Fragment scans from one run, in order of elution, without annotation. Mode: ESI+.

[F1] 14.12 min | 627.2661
strong (>30%): 351.249 109.075 319.238 625.389 218.123 567.302 567.471 367.197 566.394

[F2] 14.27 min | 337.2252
strong (>30%): 161.130 121.100 105.069 81.070 93.070 159.117 179.142
medium (5-30%): 119.086 107.086 95.086

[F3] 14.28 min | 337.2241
strong (>30%): 121.101 161.131 105.070 81.070 95.085 93.071 135.116 85.064 119.084
medium (5-30%): 113.096

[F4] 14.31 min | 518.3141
strong (>30%): 184.072 104.108
medium (5-30%): 457.327 185.067 186.105 187.147 105.118 401.469
weak (<5%): 258.094 258.129

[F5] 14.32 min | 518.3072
strong (>30%): 184.073 104.107
medium (5-30%): 86.097 500.313 411.317 413.369 457.341
weak (<5%): 105.105 185.074 335.255

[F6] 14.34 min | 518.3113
strong (>30%): 184.072 104.106
medium (5-30%): 86.099 501.325 185.076 257.151 258.114 500.317 105.126
weak (<5%): 502.341

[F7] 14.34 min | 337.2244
strong (>30%): 161.132 121.101 105.070 85.063 81.070
medium (5-30%): 119.088 135.116 95.086 159.116 93.070

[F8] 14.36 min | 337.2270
strong (>30%): 121.101 161.131 105.068 119.085 81.068 85.063 95.085
medium (5-30%): 159.116 93.070 179.142

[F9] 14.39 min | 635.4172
strong (>30%): 109.101 117.068 273.225 125.141 301.218 161.131 559.470 319.224 247.115 205.111

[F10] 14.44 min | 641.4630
strong (>30%): 257.226 303.231
medium (5-30%): 285.222 179.105 304.236 193.111 258.232 109.102 247.167 221.155

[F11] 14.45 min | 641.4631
strong (>30%): 257.226 303.233 285.221
medium (5-30%): 258.233 247.165 304.234 95.084 207.140 109.102 221.152

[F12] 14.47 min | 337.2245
strong (>30%): 161.132 121.100 105.070 85.064 81.069 95.085 159.116
medium (5-30%): 93.071 119.085 107.086

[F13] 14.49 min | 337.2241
strong (>30%): 121.101 161.132 105.070 119.085 81.070 85.064 95.085 135.116 159.116
medium (5-30%): 93.070

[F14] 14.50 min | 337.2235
strong (>30%): 161.132 121.101 105.070 81.069 119.086
medium (5-30%): 85.064 93.069 95.086 159.116 107.084

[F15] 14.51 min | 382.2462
strong (>30%): 315.197 297.185 287.200 269.191 316.198
medium (5-30%): 107.085 279.173 347.218 289.214 133.100

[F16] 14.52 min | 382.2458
strong (>30%): 315.192 297.186 287.200 269.190 133.102 289.216 147.116 279.173 347.219
medium (5-30%): 109.098

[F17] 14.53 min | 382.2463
strong (>30%): 315.194 297.186 287.197 269.190 279.171 133.099
medium (5-30%): 121.101 289.214 347.221 161.133

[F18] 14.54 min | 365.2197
strong (>30%): 133.101 297.183 269.190 315.195 107.085 147.117 161.129 251.175 185.131 119.084

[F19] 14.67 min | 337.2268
strong (>30%): 105.069 161.132 121.102 81.070 95.085 85.064 93.071 179.142
medium (5-30%): 159.117 133.095

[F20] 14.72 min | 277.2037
strong (>30%): 93.070 79.054 121.099 107.084
medium (5-30%): 91.054 135.114 81.070 67.055 94.072 69.072

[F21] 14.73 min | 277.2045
strong (>30%): 93.070 79.054 107.085 135.116 121.100
medium (5-30%): 81.070 95.085 91.054 77.040 67.055

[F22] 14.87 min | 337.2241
strong (>30%): 161.133 105.069 121.101 81.071 95.088 135.120 179.144 85.063 159.115
medium (5-30%): 119.087

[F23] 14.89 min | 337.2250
strong (>30%): 161.131 105.070 121.101 119.085 85.064 81.070 179.144 159.118
medium (5-30%): 187.145 95.087

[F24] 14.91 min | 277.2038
strong (>30%): 93.070 79.054 107.086 121.100 95.084
medium (5-30%): 135.119 81.069 91.054 77.037 69.068

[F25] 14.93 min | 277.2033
strong (>30%): 93.070 79.054 107.085 135.115 81.069
medium (5-30%): 67.054 91.054 121.103 95.084 77.039

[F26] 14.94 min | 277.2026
strong (>30%): 93.069 79.054
medium (5-30%): 81.069 107.085 91.055 121.101 135.115 67.054 95.086 105.068

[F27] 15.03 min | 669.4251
strong (>30%): 317.208
medium (5-30%): 318.214 335.223 652.426 319.221 301.228 337.249 299.187 229.127 169.137

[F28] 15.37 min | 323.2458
strong (>30%): 161.132 105.070 85.063 121.099 81.069
medium (5-30%): 109.096 179.143 119.088 95.085 107.090

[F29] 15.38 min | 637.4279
strong (>30%): 301.215 283.205
medium (5-30%): 255.212 245.155 95.085 302.218 199.145 163.149 256.208 119.086

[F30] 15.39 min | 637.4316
strong (>30%): 301.218 255.208 245.152 302.218 283.201
medium (5-30%): 163.149 149.131 123.112 95.083 233.149

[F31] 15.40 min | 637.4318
strong (>30%): 301.214 255.209
medium (5-30%): 245.156 283.204 302.215 163.148 256.215 199.152 81.069 149.131

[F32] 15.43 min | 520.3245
strong (>30%): 184.073 104.106
medium (5-30%): 502.317 105.107
weak (<5%): 185.072 258.107 86.094 185.121 133.094 502.425

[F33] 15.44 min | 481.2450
strong (>30%): 163.039
medium (5-30%): 131.084 164.044 189.093 283.198 173.132 199.150 255.223 157.103 311.243

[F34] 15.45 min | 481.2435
strong (>30%): 163.038
medium (5-30%): 131.083 164.041 255.214 145.104 145.027
weak (<5%): 105.071 181.044 265.189 199.147

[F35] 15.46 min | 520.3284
strong (>30%): 184.073 104.107
medium (5-30%): 185.079 86.094 502.330 105.115 341.214 163.041
weak (<5%): 504.220 217.113

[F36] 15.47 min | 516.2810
strong (>30%): 163.038
medium (5-30%): 255.208 164.042 301.219
weak (<5%): 131.088 95.090 273.228 121.099 91.053 283.197

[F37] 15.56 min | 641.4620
strong (>30%): 303.231 257.226
medium (5-30%): 285.220 304.234 161.132 258.228 149.132 159.116 286.221 81.069

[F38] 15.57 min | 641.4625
strong (>30%): 303.231 257.225
medium (5-30%): 285.220 304.235 161.132 258.229 286.223 81.068 159.117 121.101

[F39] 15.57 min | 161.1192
strong (>30%): 105.069 119.084 91.055 79.054 89.037 81.070
medium (5-30%): 117.069 115.053 77.040 106.073

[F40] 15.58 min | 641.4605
strong (>30%): 303.231 257.226
medium (5-30%): 285.221 304.233 161.132 258.229 121.100 159.117 286.225 149.132

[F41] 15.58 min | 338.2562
strong (>30%): 81.070 161.132 121.101 95.085 119.086 109.100 107.085 105.070 135.117 159.117

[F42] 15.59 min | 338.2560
strong (>30%): 81.070 161.132 121.101 95.085 159.116 119.085 109.101 257.224 285.220 105.070

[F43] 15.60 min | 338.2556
strong (>30%): 81.069 121.101 161.132 95.085 159.116 119.086 135.117 93.070 109.100 107.086

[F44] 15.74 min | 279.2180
strong (>30%): 81.069 67.053 95.086
medium (5-30%): 109.103 107.085 123.116 135.117 79.055 82.073 91.050

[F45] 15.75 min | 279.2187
strong (>30%): 81.069 95.085 67.054 109.099
medium (5-30%): 79.055 123.115 121.101 131.083 93.069 105.070

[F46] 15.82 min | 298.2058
strong (>30%): 81.065 121.102 105.071 255.212 93.069 107.083 143.080 95.082 280.211 132.078

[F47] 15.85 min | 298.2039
strong (>30%): 107.084 81.068 121.088 146.094 149.086 133.107 135.123 205.144 93.070 109.101

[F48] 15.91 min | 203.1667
strong (>30%): 105.069 119.086 147.115 91.054 133.101
medium (5-30%): 79.053 81.071 109.100 95.086 107.085

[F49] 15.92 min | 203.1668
strong (>30%): 105.069 147.116 119.086 91.055 95.084 81.068 133.102
medium (5-30%): 107.086 67.054 161.131

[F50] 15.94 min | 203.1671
strong (>30%): 105.070 119.087 91.054 147.117 133.101
medium (5-30%): 81.068 95.085 107.086 93.069 109.104

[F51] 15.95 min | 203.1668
strong (>30%): 105.070 119.085 147.117 91.055 133.100
medium (5-30%): 93.071 81.069 107.085 95.087 109.101

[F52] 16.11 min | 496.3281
strong (>30%): 184.072 104.106
weak (<5%): 185.075 184.149

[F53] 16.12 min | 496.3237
strong (>30%): 184.073 104.107
medium (5-30%): 478.316
weak (<5%): 293.302 185.085 286.780 313.298 479.344 86.094 478.461

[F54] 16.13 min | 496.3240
strong (>30%): 184.074 104.108 496.331
medium (5-30%): 185.072 60.079 478.337 479.350
weak (<5%): 86.098 247.164 184.150

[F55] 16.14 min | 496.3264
strong (>30%): 184.072 104.107
medium (5-30%): 185.079 478.314
weak (<5%): 86.098 487.296 105.108 314.266 409.390 125.020

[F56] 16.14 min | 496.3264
strong (>30%): 184.072 104.108
medium (5-30%): 185.075 478.321
weak (<5%): 313.279 105.110 258.112 258.158 247.193 456.379

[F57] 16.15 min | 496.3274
strong (>30%): 184.073 104.107
medium (5-30%): 86.097 478.329
weak (<5%): 313.269 105.116 125.003 181.031 185.071 269.151

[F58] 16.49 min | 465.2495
strong (>30%): 147.043
medium (5-30%): 131.083 255.202 148.046 165.049 91.055 145.103 119.045 157.100 203.102

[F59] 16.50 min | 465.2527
strong (>30%): 147.044
medium (5-30%): 148.045 131.088 145.099 189.091 255.212 105.071 95.085 149.057
weak (<5%): 175.069

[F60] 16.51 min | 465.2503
strong (>30%): 147.044
medium (5-30%): 131.087 148.047 149.059 91.053 255.207 199.147
weak (<5%): 165.055 159.114 145.095

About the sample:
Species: Eremophila linsmithii
Mass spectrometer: micrOTOF-Q II
This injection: material: leaf extract; phylogenetic clade: h11; setting: eremean
Dataset: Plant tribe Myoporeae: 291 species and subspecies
